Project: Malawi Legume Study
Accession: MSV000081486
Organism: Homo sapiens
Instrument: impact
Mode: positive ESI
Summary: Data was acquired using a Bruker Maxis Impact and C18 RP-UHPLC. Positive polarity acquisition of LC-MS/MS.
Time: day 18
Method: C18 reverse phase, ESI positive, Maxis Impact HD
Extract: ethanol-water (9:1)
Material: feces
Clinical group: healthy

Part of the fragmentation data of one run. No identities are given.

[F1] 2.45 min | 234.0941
234.094 100
208.060 2
207.054 3
205.090 12
196.086 6
190.067 3
189.049 2
183.078 20
181.060 4
181.036 3
174.072 4
168.059 6
163.029 4
161.066 28
159.056 4
155.048 4
152.059 4
149.062 3
148.056 10
139.053 9
132.040 3
126.042 6

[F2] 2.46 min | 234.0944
234.094 100
212.082 4
207.055 6
205.093 23
188.006 3
183.078 27
180.087 3
180.050 3
180.020 3
174.071 5
168.056 9
163.028 9
161.065 22
159.047 5
155.049 8
152.060 9
151.008 3
148.057 3
145.018 6
139.053 13
126.045 3
122.038 3

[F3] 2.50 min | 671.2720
671.271 82
654.751 6
641.000 10
631.136 6
607.127 9
603.157 7
580.117 7
558.662 6
516.061 7
496.246 18
496.166 9
495.497 6
495.242 100
492.584 12
438.242 13
437.240 6
405.134 8
383.727 11
318.092 10
283.043 8
175.034 6
140.068 7

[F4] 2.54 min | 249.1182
249.118 100
233.070 6
228.108 2
227.104 19
225.059 1
218.100 1
215.031 1
208.056 1
207.057 6
205.091 4
196.089 1
189.043 3
183.080 5
181.039 3
174.073 2
163.028 5
161.065 6
156.970 1
145.019 3
139.052 2
126.044 1
89.059 2

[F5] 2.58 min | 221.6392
207.120 6
206.118 47
167.078 2
166.084 3
122.069 3
121.063 3
108.052 7
107.049 100

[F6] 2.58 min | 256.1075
256.108 100
251.080 9
234.098 8
231.033 4
227.108 12
225.086 6
207.060 5
205.090 29
183.079 19
181.070 4
177.041 4
174.076 10
168.055 13
163.027 8
161.066 19
160.042 4
152.054 7
146.045 7
146.029 6
145.017 6
143.002 5
139.052 15

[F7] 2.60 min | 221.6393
211.023 4
207.121 12
207.024 6
206.118 50
199.011 5
195.018 4
194.902 4
188.177 5
181.054 3
173.966 8
171.162 5
170.053 4
149.055 7
124.075 5
122.072 5
121.071 11
121.053 5
119.051 4
108.051 14
107.049 100
106.046 7
105.034 4

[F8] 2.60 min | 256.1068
256.107 100
249.930 9
246.050 7
240.151 7
230.268 12
227.104 16
226.092 11
203.068 10
197.013 9
196.089 18
196.028 7
183.078 20
181.043 10
174.073 8
167.124 8
166.978 9
163.001 6
161.062 10
155.046 17
148.056 12
135.050 7
104.032 7

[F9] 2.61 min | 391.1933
391.194 100
348.357 9
347.917 9
332.973 10
329.039 9
324.853 10
310.986 12
307.991 18
285.073 11
277.143 10
273.114 9
259.152 9
247.933 12
245.086 12
241.100 11
199.144 23
197.029 9
182.112 9
140.067 9
136.075 11
110.071 10
98.093 9

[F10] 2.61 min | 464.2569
464.253 100
461.235 8
457.894 8
449.107 8
407.182 17
370.360 16
367.951 11
359.924 8
354.045 8
352.109 10
324.954 10
309.742 15
301.361 9
271.033 8
244.097 8
178.065 8
173.939 9
162.073 9
161.134 9
159.086 10
125.131 10
86.101 8

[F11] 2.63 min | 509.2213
509.222 100
453.140 4
452.215 6
451.210 18
432.813 3
416.206 4
393.234 5
393.139 4
387.085 4
369.133 3
360.142 3
345.172 5
322.057 3
314.948 4
266.901 4
252.002 3
188.089 3
177.953 4
157.104 4
156.077 4
127.010 4
109.093 5

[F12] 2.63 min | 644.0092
644.013 100
637.983 10
627.254 9
621.837 10
600.062 9
562.878 13
552.296 9
551.590 10
450.346 9
445.193 10
427.244 11
425.166 11
424.375 13
320.961 9
299.179 11
271.936 11
237.017 14
224.936 9
206.100 9
193.954 9
192.044 12
184.068 9

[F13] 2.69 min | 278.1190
278.120 100
270.052 4
251.082 5
249.121 7
248.034 4
247.099 4
240.114 4
227.101 7
207.055 6
205.089 13
203.076 8
196.086 8
190.069 7
183.081 11
181.061 7
171.932 4
168.054 9
162.066 4
161.982 4
161.067 11
146.036 4
139.050 4

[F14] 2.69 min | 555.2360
555.235 100
553.259 11
552.760 10
550.736 11
547.273 8
520.372 7
496.517 8
488.491 14
473.168 7
469.042 7
446.938 8
402.143 10
394.465 7
372.052 7
346.921 7
342.928 8
318.139 8
304.913 9
237.024 8
207.047 7
162.060 17
120.067 7

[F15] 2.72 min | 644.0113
644.013 100
640.981 11
634.115 8
615.972 9
602.005 21
550.983 9
549.667 8
544.855 8
503.271 8
487.543 9
475.792 10
422.457 12
365.423 11
353.134 11
304.228 11
279.140 9
274.999 9
271.137 9
256.955 8
231.038 8
215.069 10
171.046 14

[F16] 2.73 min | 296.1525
296.154 100
294.195 3
294.148 8
281.087 4
277.061 3
262.102 3
250.937 4
249.096 3
242.967 3
239.171 4
238.156 5
219.001 4
205.039 3
204.925 4
197.086 4
188.117 4
165.004 3
153.984 4
145.056 3
129.053 7
120.048 8
111.042 3

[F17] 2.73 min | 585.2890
585.290 100
583.293 2
582.983 2
582.386 2
566.276 2
534.299 2
530.992 2
519.032 3
492.050 2
449.671 2
399.224 2
371.153 2
336.898 2
294.764 3
277.059 2
259.920 2
205.002 3
201.008 2
158.018 2
118.087 2
84.046 2
81.032 2

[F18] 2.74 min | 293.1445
293.144 100
277.092 4
271.130 11
251.074 5
249.115 7
240.110 2
233.066 4
225.064 3
218.102 3
215.022 1
207.053 5
205.095 1
196.088 3
189.009 1
183.077 4
181.030 1
166.075 1
163.030 3
161.066 3
154.052 1
136.079 1
89.059 2

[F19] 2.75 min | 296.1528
296.153 100
294.146 11
281.089 6
272.028 5
253.951 6
253.086 3
253.037 4
251.033 4
250.119 4
248.932 6
240.047 4
233.107 5
222.094 4
217.986 4
214.918 4
211.079 4
206.098 5
199.091 5
198.086 6
163.030 3
149.134 4
81.067 5

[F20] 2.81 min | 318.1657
318.166 100
316.657 1
316.161 5
316.110 1
308.174 1
299.076 1
286.165 1
280.320 1
256.034 1
231.003 1
228.109 1
219.101 1
213.063 1
198.081 1
177.082 1
134.036 1
133.089 1
131.032 2
130.067 2
125.017 1
111.041 1
84.962 1

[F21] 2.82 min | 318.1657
318.166 100
316.666 3
316.159 4
315.661 4
301.162 2
294.144 3
283.083 2
272.134 2
261.994 2
251.979 3
250.069 2
237.115 3
220.101 2
209.083 4
169.030 2
152.074 2
151.092 2
150.052 2
149.046 2
138.057 2
114.059 2
89.057 4

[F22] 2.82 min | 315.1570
315.156 100
304.059 4
293.142 13
277.094 7
253.197 3
251.089 4
249.121 3
233.071 5
218.099 13
207.052 10
205.088 4
203.152 3
196.084 6
183.071 5
181.047 3
163.030 3
150.065 6
149.060 41
145.016 3
139.053 5
105.033 5
89.057 7

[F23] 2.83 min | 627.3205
627.320 100
625.037 2
624.034 10
623.966 1
623.027 2
622.036 1
598.625 1
570.311 3
569.317 17
560.021 1
557.955 1
544.040 1
523.657 1
482.154 1
479.315 1
473.044 1
457.997 2
449.359 1
414.963 1
295.021 1
285.945 1
230.927 1

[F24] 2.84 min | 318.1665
318.164 100
311.043 7
302.176 8
301.160 11
297.036 10
273.941 7
260.153 7
256.100 9
247.113 9
216.084 6
201.010 7
196.102 15
186.921 7
172.105 6
167.105 8
166.086 14
158.866 8
152.075 8
136.073 9
132.098 8
86.954 7
86.096 8

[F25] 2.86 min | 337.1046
337.103 100
321.121 5
315.137 5
311.187 7
309.153 5
262.057 7
261.166 7
261.002 8
224.099 4
222.125 5
220.059 7
218.098 8
217.007 6
203.131 5
195.014 5
189.980 7
177.045 4
144.981 5
139.111 4
126.093 5
120.080 5
84.079 5

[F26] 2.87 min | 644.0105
644.011 100
642.394 8
642.008 7
640.999 12
638.822 6
602.807 7
602.030 9
589.478 6
580.652 6
520.581 6
467.028 8
466.162 9
466.109 6
465.101 9
440.897 6
371.056 7
307.014 7
253.115 6
248.909 6
215.142 6
201.082 8
142.089 6

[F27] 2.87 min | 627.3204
627.320 100
625.325 7
625.042 8
624.031 89
623.253 6
623.027 8
569.306 18
561.773 7
560.021 7
510.222 7
464.554 6
449.016 6
387.824 6
371.818 9
343.059 6
315.085 9
307.899 6
281.078 6
278.994 6
273.237 8
247.916 6
229.919 7

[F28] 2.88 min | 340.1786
340.180 100
338.672 1
338.171 2
338.110 4
337.171 1
332.890 1
329.086 1
325.126 1
324.218 1
315.119 1
303.135 1
300.070 1
298.017 1
283.027 1
211.128 1
210.116 1
194.243 1
193.121 1
179.029 1
166.091 2
110.070 1
89.060 1

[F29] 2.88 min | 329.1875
284.177 12
276.165 9
264.230 9
246.016 12
244.110 13
232.135 14
221.136 15
210.118 16
203.077 10
188.105 26
177.108 19
167.099 11
166.092 58
162.039 9
153.091 9
149.058 14
144.077 37
133.087 46
123.004 11
91.057 12
90.062 15
89.060 100

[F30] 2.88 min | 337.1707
337.173 100
321.119 6
315.664 3
315.155 11
277.100 7
271.101 4
251.083 13
240.117 6
215.966 4
210.121 4
207.054 16
191.029 4
190.050 4
188.099 9
174.071 6
163.027 4
161.064 4
149.998 4
133.089 4
99.046 3
89.059 13
82.962 4

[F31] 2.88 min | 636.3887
636.385 51
581.169 11
531.442 8
512.747 8
342.118 11
327.199 19
315.128 8
283.177 8
267.176 9
265.163 18
233.981 8
221.142 38
219.124 12
177.109 62
177.083 11
159.103 10
159.073 8
134.092 14
133.088 100
131.071 15
131.029 8
89.059 40

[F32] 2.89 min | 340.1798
340.179 100
338.672 1
338.181 5
338.114 7
330.082 1
329.063 1
311.112 1
307.021 1
277.132 1
262.092 1
261.220 1
251.949 1
233.068 1
228.078 1
210.046 1
201.001 1
186.116 1
177.108 1
166.085 1
144.083 1
120.021 1
105.029 1

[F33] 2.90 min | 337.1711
337.171 100
329.196 8
317.008 6
293.851 8
275.112 6
273.155 10
262.992 8
251.076 8
229.092 8
227.102 12
207.052 13
188.102 6
183.084 9
182.077 13
164.077 10
155.110 7
139.057 10
136.077 16
133.087 9
116.071 7
89.059 8
84.963 6

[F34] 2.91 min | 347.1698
347.170 100
324.933 7
319.100 6
317.124 6
305.090 7
293.964 6
279.897 8
250.877 9
237.134 7
219.093 10
217.994 6
211.107 6
210.134 11
185.128 6
177.066 7
168.993 6
159.111 6
149.131 8
146.059 8
133.089 9
101.103 6
86.100 8

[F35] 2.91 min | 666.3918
666.389 100
663.322 23
623.034 42
622.048 38
622.010 22
613.339 60
543.902 26
480.356 21
432.209 27
428.127 21
402.841 23
398.678 34
362.141 23
345.177 23
337.117 33
323.066 22
295.205 24
249.263 27
239.023 21
177.117 23
103.037 55
84.081 21

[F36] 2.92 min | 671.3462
671.345 100
641.008 4
631.037 3
627.673 4
613.342 16
575.620 3
555.872 3
544.406 3
537.940 3
510.063 3
498.200 3
400.962 3
375.198 3
362.027 3
318.005 3
317.101 3
310.116 3
301.217 3
207.074 3
177.051 3
161.098 3
155.121 3

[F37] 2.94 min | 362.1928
362.193 100
359.684 5
359.229 2
349.005 2
345.295 2
344.924 3
342.237 2
342.171 2
337.157 2
315.017 2
267.057 2
201.125 2
195.113 2
180.099 3
175.148 2
166.092 2
156.085 2
153.072 2
144.077 2
141.077 2
120.049 3
116.964 2

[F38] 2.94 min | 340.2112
338.238 7
338.102 18
298.027 7
290.105 8
255.020 9
254.080 9
231.088 7
221.142 19
219.086 7
198.068 7
178.115 7
177.110 35
168.107 12
155.096 27
146.095 19
133.085 100
126.993 8
124.080 26
113.059 7
102.067 36
89.058 51
80.054 14

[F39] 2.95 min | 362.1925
362.192 100
360.051 4
359.693 6
344.187 4
344.122 4
343.056 3
330.888 3
317.150 3
315.111 3
314.092 3
312.988 5
301.056 3
240.070 3
232.199 3
221.159 3
182.080 4
177.113 3
175.977 4
166.094 4
144.074 4
106.037 3
89.062 3

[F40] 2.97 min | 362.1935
362.193 100
360.157 8
350.125 15
342.389 8
339.224 9
338.913 10
318.111 8
317.203 8
302.073 11
280.969 9
250.832 8
223.153 8
221.058 8
206.110 8
199.063 8
168.094 9
141.038 8
136.116 11
124.073 8
109.099 8
109.031 8
80.941 8

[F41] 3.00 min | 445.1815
443.240 100
442.795 73
434.483 87
432.757 65
425.010 65
413.862 84
411.196 62
363.125 78
362.422 97
361.174 65
350.010 76
335.118 62
314.918 62
313.119 65
304.146 62
288.199 62
286.219 87
265.968 70
253.074 59
240.091 84
202.082 68
151.113 84

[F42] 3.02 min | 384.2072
384.205 100
382.677 5
381.703 10
381.197 4
377.702 5
360.897 4
341.126 7
323.108 4
277.075 7
267.933 4
259.137 6
214.127 5
205.132 12
197.050 4
188.102 14
183.147 8
156.136 5
149.110 4
134.029 4
124.076 6
93.068 5
89.056 6

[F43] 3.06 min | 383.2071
383.203 100
365.704 11
358.102 11
353.028 16
261.133 44
260.128 88
259.133 52
258.130 13
236.898 11
215.931 11
209.028 10
201.112 17
198.124 14
198.103 12
183.096 12
177.112 21
133.087 35
124.086 13
107.057 11
101.068 10
93.015 12
89.059 58

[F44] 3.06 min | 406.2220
406.220 100
404.711 7
404.216 11
380.860 10
375.173 10
370.953 8
345.104 7
339.194 9
329.216 8
305.162 8
246.079 8
235.060 8
214.924 11
204.104 10
193.071 7
188.103 8
171.119 12
168.073 7
166.087 7
131.073 8
129.138 7
89.059 19

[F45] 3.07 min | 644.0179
644.009 100
642.376 9
641.492 11
641.008 9
595.044 8
584.656 8
581.693 8
563.561 8
562.026 8
518.038 6
504.163 7
464.878 7
430.221 6
398.175 6
395.971 6
386.803 6
371.147 8
346.363 6
309.935 6
269.913 6
227.115 8
180.934 8

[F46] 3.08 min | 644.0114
644.014 100
641.504 10
640.996 15
576.814 11
560.399 7
531.214 12
486.929 9
475.726 7
439.910 9
403.120 9
400.818 7
370.062 8
343.901 7
311.947 8
299.119 7
257.117 8
233.071 7
227.050 9
204.921 8
200.040 7
165.086 8
107.049 8

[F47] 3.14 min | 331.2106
331.210 100
329.193 15
317.151 8
312.117 9
297.144 8
290.330 9
290.152 6
267.113 5
264.070 6
250.936 5
232.889 6
211.939 11
210.045 12
187.093 9
185.124 10
181.128 7
149.064 12
149.043 7
139.041 7
130.934 8
127.037 8
121.098 6

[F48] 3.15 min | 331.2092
331.209 100
329.271 7
329.181 16
301.168 6
279.066 6
268.103 5
263.066 8
228.948 7
227.093 7
226.981 7
221.038 7
195.140 5
189.107 6
187.070 5
183.097 6
150.895 5
149.080 6
149.059 12
149.029 6
146.017 8
143.067 7
105.034 5

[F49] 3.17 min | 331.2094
331.209 100
329.186 5
308.093 7
301.045 5
291.928 6
289.049 5
284.138 5
268.129 6
266.924 5
253.094 7
247.136 5
247.012 4
223.983 6
207.106 5
187.981 4
160.135 5
149.882 8
149.060 10
148.086 5
143.092 7
121.032 8
91.053 5

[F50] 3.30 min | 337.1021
337.105 100
326.120 3
326.046 4
313.207 5
298.961 3
298.309 4
294.894 6
264.956 4
257.140 14
251.047 4
244.118 4
243.114 4
199.033 3
191.027 4
185.049 5
166.083 3
147.043 4
140.073 4
125.087 3
87.059 4
86.095 3
85.097 5

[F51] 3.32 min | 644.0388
641.538 83
641.404 89
602.027 83
567.251 83
563.560 80
539.339 59
518.989 87
512.066 61
511.115 78
502.944 57
500.149 78
495.749 70
467.074 63
449.237 100
387.058 59
311.066 74
307.107 57
303.056 65
243.150 80
230.164 89
162.088 85
126.093 74

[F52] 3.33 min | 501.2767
498.470 14
492.773 11
492.118 12
491.217 12
466.500 12
424.672 11
413.031 13
401.698 14
394.837 13
374.225 11
328.138 11
313.674 23
278.040 11
274.137 14
271.956 12
264.163 11
263.135 100
249.910 11
233.172 21
212.109 11
187.109 19
126.052 11

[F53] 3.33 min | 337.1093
331.214 49
329.118 51
324.146 59
317.096 57
313.230 71
313.201 51
308.162 71
303.118 78
293.115 49
285.139 59
256.946 100
255.094 39
245.919 53
244.916 45
237.879 39
235.982 55
223.030 49
195.099 43
189.977 65
180.098 49
139.109 84
81.072 71

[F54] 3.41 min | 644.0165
644.008 100
641.371 6
641.290 6
640.999 10
613.537 5
583.378 6
545.986 6
514.029 6
502.953 6
483.725 7
465.985 6
462.381 5
455.986 12
358.875 6
337.985 6
337.109 5
265.048 7
233.089 6
228.054 8
227.107 6
207.063 7
206.077 5

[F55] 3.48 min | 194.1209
194.118 100
188.969 6
181.061 5
170.979 5
136.044 8
135.045 41
107.048 8

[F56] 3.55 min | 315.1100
315.108 8
303.061 7
292.092 10
287.016 14
281.085 7
262.097 11
257.093 7
252.106 9
249.151 10
248.080 7
230.147 7
204.934 12
183.118 7
179.062 9
174.071 8
159.114 10
153.020 7
150.060 16
149.060 100
125.082 8
93.072 9
84.068 8

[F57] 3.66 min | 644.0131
644.010 100
642.329 9
642.170 9
641.692 9
641.008 15
640.654 12
599.144 9
522.216 11
516.175 9
511.220 11
504.652 10
490.968 9
473.996 9
419.072 11
358.081 10
321.172 9
316.123 10
299.142 10
195.110 9
194.991 9
165.093 9
87.043 9

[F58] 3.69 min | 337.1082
337.107 100
334.207 5
331.230 5
325.137 10
321.968 6
315.134 5
314.114 6
312.023 5
308.682 8
287.148 7
285.090 6
275.889 5
269.913 5
258.935 4
255.872 4
247.124 6
247.084 4
240.959 5
225.978 6
194.957 4
136.921 4
125.078 7

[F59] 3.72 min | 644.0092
644.013 100
639.517 8
602.021 9
569.344 9
536.123 12
533.685 11
527.107 9
522.234 10
496.522 16
496.096 9
479.491 10
458.094 10
456.542 10
435.345 9
434.141 9
318.113 11
312.109 8
204.977 10
194.078 10
169.019 9
154.049 8
125.140 9

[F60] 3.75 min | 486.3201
486.320 100
484.296 12
478.707 8
478.015 9
471.899 11
424.916 8
368.902 10
368.202 9
361.164 10
320.015 11
296.194 8
292.147 8
288.933 8
252.014 10
199.996 8
196.145 8
195.033 8
191.122 10
142.014 8
123.121 9
120.081 8
95.083 10

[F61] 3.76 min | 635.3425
635.341 56
633.248 12
632.360 14
622.315 14
590.312 29
589.300 24
562.190 13
538.449 12
511.270 34
510.253 15
509.520 12
498.457 13
494.858 12
467.230 12
467.166 12
465.227 32
464.228 18
388.195 26
387.190 100
387.137 23
358.149 49
346.120 13

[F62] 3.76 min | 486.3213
486.322 100
484.299 12
467.783 9
451.224 11
426.988 9
426.343 10
415.018 12
408.386 10
396.129 11
395.157 9
370.857 10
367.859 10
365.188 9
363.248 9
340.017 14
326.145 10
325.210 9
211.083 9
197.127 9
191.119 9
152.113 10
86.096 15

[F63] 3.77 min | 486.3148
484.311 97
483.260 84
469.141 84
462.857 81
447.003 76
434.988 73
430.035 81
423.210 70
342.033 95
329.105 76
317.013 86
251.947 76
247.102 84
241.120 76
232.074 78
226.074 70
215.035 100
205.166 78
172.108 81
151.949 86
147.067 89
116.988 76
